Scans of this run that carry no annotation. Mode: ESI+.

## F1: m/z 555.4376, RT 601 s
m/z (Th)	I(rel)
97.104	9
123.037	8
204.987	7
205.056	6
208.055	9
215.996	7
216.922	11
226.949	8
250.249	8
257.935	7
273.179	35
274.200	7
298.353	7
299.201	8
327.137	6
327.197	10
327.225	28
328.246	16
335.195	9
341.989	8
353.135	7
414.148	7
418.988	11
445.351	6
513.412	7
518.024	6
518.998	6
537.457	8
551.627	7
552.348	7
552.635	50
553.294	11
553.349	36
553.647	10
553.855	9
555.437	100

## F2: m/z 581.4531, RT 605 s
m/z (Th)	I(rel)
87.045	18
90.976	54
106.964	15
107.077	15
111.113	22
125.095	16
149.131	18
165.165	16
166.170	23
174.993	18
188.966	15
200.117	20
203.125	17
226.947	20
247.239	17
271.974	16
283.285	19
284.272	15
300.066	18
301.213	61
303.226	18
325.170	20
325.212	100
384.982	18
395.016	17
433.176	17
449.369	22
465.880	18
507.921	22
515.313	24
537.014	23
538.100	18
578.661	37
579.348	16
579.660	54
579.711	24

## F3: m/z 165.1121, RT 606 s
m/z (Th)	I(rel)
83.057	7
124.086	100
125.069	16
137.072	9
165.110	50

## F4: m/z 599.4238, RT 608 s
m/z (Th)	I(rel)
90.975	14
94.065	8
148.005	8
156.090	10
158.969	10
159.965	10
195.979	14
209.083	10
226.953	94
260.960	9
294.919	8
294.945	19
324.973	8
325.279	14
336.925	8
339.038	8
353.211	8
362.934	15
368.953	10
408.944	8
436.965	9
445.154	8
461.026	12
473.291	8
504.918	20
531.436	100
532.387	11
532.442	40
534.947	8
596.337	8
596.554	15
597.002	8
597.228	8
597.310	10
597.384	8
597.594	14

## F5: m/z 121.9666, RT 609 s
m/z (Th)	I(rel)
120.982	7
121.965	100
122.071	11
122.098	22

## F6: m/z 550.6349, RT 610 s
m/z (Th)	I(rel)
90.974	1
125.090	1
158.911	1
173.024	1
216.923	2
222.127	1
226.951	1
231.069	1
278.286	1
280.974	1
298.307	1
298.351	10
299.354	2
313.073	1
337.243	1
347.030	1
384.164	1
393.191	1
436.271	1
483.025	1
487.406	1
490.856	1
492.372	1
495.272	1
506.999	1
517.214	1
519.749	1
529.005	1
531.521	1
539.185	1
548.360	1
550.628	100

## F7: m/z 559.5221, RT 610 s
m/z (Th)	I(rel)
87.045	4
90.976	5
91.984	5
111.043	4
119.157	4
140.046	4
152.011	3
158.963	4
218.072	3
223.127	4
226.952	18
258.009	3
263.148	4
279.232	3
282.282	3
294.945	4
295.903	5
298.970	3
321.914	3
359.059	3
389.879	3
420.887	5
420.942	3
422.143	4
422.961	4
423.970	4
492.995	5
512.022	5
516.362	4
525.322	3
541.455	3
556.465	5
557.189	4
557.456	11
557.588	5
559.518	100

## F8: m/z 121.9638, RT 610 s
m/z (Th)	I(rel)
121.965	100
122.103	10

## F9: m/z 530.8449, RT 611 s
m/z (Th)	I(rel)
90.948	9
90.976	14
120.990	6
158.939	5
158.967	60
172.993	9
190.971	5
216.920	5
226.949	100
228.955	7
254.990	6
259.042	5
263.935	7
264.047	7
264.881	6
299.078	5
315.967	6
326.993	8
327.050	8
347.963	5
356.199	5
387.098	7
391.964	7
393.097	7
394.878	5
419.185	5
420.967	5
436.935	13
460.180	6
469.964	5
471.331	5
477.213	5
514.542	5
528.255	8
529.295	5
530.846	10

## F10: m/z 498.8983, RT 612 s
m/z (Th)	I(rel)
90.977	23
91.979	5
101.055	6
133.104	5
158.967	27
163.000	16
213.032	5
226.874	6
226.918	12
226.952	100
227.962	11
230.988	7
265.301	5
283.967	4
293.103	4
293.173	6
294.926	5
313.160	6
320.837	6
329.029	5
362.915	20
362.938	20
371.228	4
373.230	5
428.978	5
429.079	4
430.914	8
430.958	6
430.999	6
442.203	5
458.017	4
478.989	5
495.577	8
496.229	4
497.233	6
497.333	5

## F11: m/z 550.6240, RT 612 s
m/z (Th)	I(rel)
90.976	1
162.998	1
169.000	1
183.057	1
190.020	1
226.952	1
231.177	1
236.955	1
249.054	1
253.109	1
268.997	1
278.148	1
282.321	1
283.098	1
284.302	1
296.336	1
298.349	12
299.345	3
308.293	2
326.883	1
330.968	1
354.415	1
373.114	1
387.237	1
413.259	1
435.172	1
453.073	1
486.966	1
509.075	1
511.183	1
511.995	1
536.528	1
548.426	1
548.615	2
548.868	1
550.631	100

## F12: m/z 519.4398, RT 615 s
m/z (Th)	I(rel)
80.943	12
90.979	11
110.068	15
158.964	22
160.983	9
184.975	11
216.926	63
218.918	13
226.950	43
231.069	12
233.017	12
234.981	11
236.993	9
245.044	12
270.320	13
284.879	12
316.966	11
337.902	14
345.202	17
346.978	10
352.896	15
355.112	10
380.986	15
381.085	11
383.018	12
389.242	10
449.014	10
454.006	10
464.961	11
471.292	11
472.006	11
476.967	10
516.352	11
517.331	67
517.420	19
519.441	100

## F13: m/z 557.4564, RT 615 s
m/z (Th)	I(rel)
78.976	10
81.069	14
101.074	12
148.012	10
158.969	21
163.200	16
177.986	11
195.968	20
217.085	14
218.915	24
226.952	40
228.945	14
238.128	17
252.966	11
254.046	12
272.095	20
289.185	13
295.899	11
308.939	11
318.989	12
322.970	11
340.959	11
363.335	19
365.035	11
403.329	12
419.194	12
420.883	13
422.246	11
423.968	12
450.962	11
486.200	16
488.823	16
490.945	12
554.360	14
555.361	23
557.452	100

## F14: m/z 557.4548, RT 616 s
m/z (Th)	I(rel)
78.976	13
87.042	11
90.975	27
104.112	13
129.988	11
139.072	12
157.119	10
162.999	13
216.923	11
218.924	18
219.142	11
226.953	17
233.113	14
241.039	11
272.982	20
286.972	13
302.819	12
305.004	12
305.201	11
321.146	13
321.227	11
329.253	12
331.994	10
354.999	23
357.154	11
362.909	14
380.922	10
420.886	18
457.915	12
467.942	12
489.021	15
495.269	12
510.963	11
524.333	12
554.367	11
557.454	100

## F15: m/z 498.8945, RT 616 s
m/z (Th)	I(rel)
90.976	20
100.076	7
101.067	6
126.027	5
135.110	7
153.056	7
158.964	22
160.963	5
162.927	8
195.093	7
226.905	6
226.950	100
232.062	6
238.114	5
241.136	7
251.004	5
270.096	5
294.944	11
295.897	5
297.283	7
302.955	6
309.169	5
359.237	5
362.925	12
366.164	8
372.030	5
431.857	5
451.000	6
462.502	6
495.548	6
496.321	6
496.833	4
497.016	5
497.206	5
497.302	9
497.382	9

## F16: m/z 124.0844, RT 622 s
m/z (Th)	I(rel)
83.060	2
84.047	1
124.087	100

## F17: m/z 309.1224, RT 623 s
m/z (Th)	I(rel)
107.957	55
152.142	68
158.947	63
195.974	100
197.196	68
233.068	66
251.099	58
253.091	61
258.916	89
263.956	45
269.997	55
270.283	58
307.048	55
307.147	53
307.192	47
307.224	71

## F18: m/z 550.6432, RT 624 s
m/z (Th)	I(rel)
119.083	9
127.145	15
140.974	9
152.967	13
177.085	11
178.073	12
181.121	11
184.884	8
190.024	13
195.970	14
208.984	9
211.044	11
237.111	9
264.967	9
269.068	9
274.283	9
284.292	9
296.332	15
298.346	100
299.088	8
299.357	18
302.871	9
348.937	11
382.942	11
414.220	10
415.676	13
435.966	9
439.000	12
455.740	15
482.139	11
482.579	11
483.342	9
545.198	9
547.406	9
548.451	16
548.620	14

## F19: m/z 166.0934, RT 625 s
m/z (Th)	I(rel)
84.043	4
123.079	3
124.086	100
125.069	4
125.085	6
149.090	3
151.018	7

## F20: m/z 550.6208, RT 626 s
m/z (Th)	I(rel)
90.980	10
133.084	9
181.039	8
184.885	8
190.025	7
226.950	31
243.936	11
255.045	7
264.269	12
271.222	7
282.986	7
296.335	10
298.312	13
298.347	100
299.346	26
301.210	7
303.952	7
324.939	7
331.884	9
349.066	8
368.778	7
399.928	7
413.372	13
416.949	8
417.191	7
433.975	8
438.958	8
464.015	7
482.227	10
485.370	7
485.545	8
526.701	12
532.549	9
547.395	20
548.530	21

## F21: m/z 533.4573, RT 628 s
m/z (Th)	I(rel)
85.101	8
90.977	26
135.000	7
148.013	4
152.965	5
158.967	14
165.087	5
223.171	5
226.952	100
227.955	9
234.026	5
247.986	5
252.100	6
281.294	8
282.245	7
282.280	74
291.124	5
295.894	6
295.975	6
308.814	5
332.002	6
374.850	6
381.996	5
459.955	7
462.985	5
468.972	5
485.318	5
489.832	8
490.186	5
510.129	5
530.339	8
530.871	8
531.333	12
531.381	16
531.483	19
533.456	89

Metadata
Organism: Homo sapiens
Mass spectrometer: impact
Study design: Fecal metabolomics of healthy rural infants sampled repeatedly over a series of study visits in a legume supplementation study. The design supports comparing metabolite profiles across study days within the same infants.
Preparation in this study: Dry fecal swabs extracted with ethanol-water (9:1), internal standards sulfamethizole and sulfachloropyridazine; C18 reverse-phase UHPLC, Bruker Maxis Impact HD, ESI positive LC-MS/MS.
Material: feces
Time: day 2
Clinical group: healthy
Method: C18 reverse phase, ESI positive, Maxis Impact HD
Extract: ethanol-water (9:1)
Title: Malawi Legume Study
Tags: Stool, metabolomics
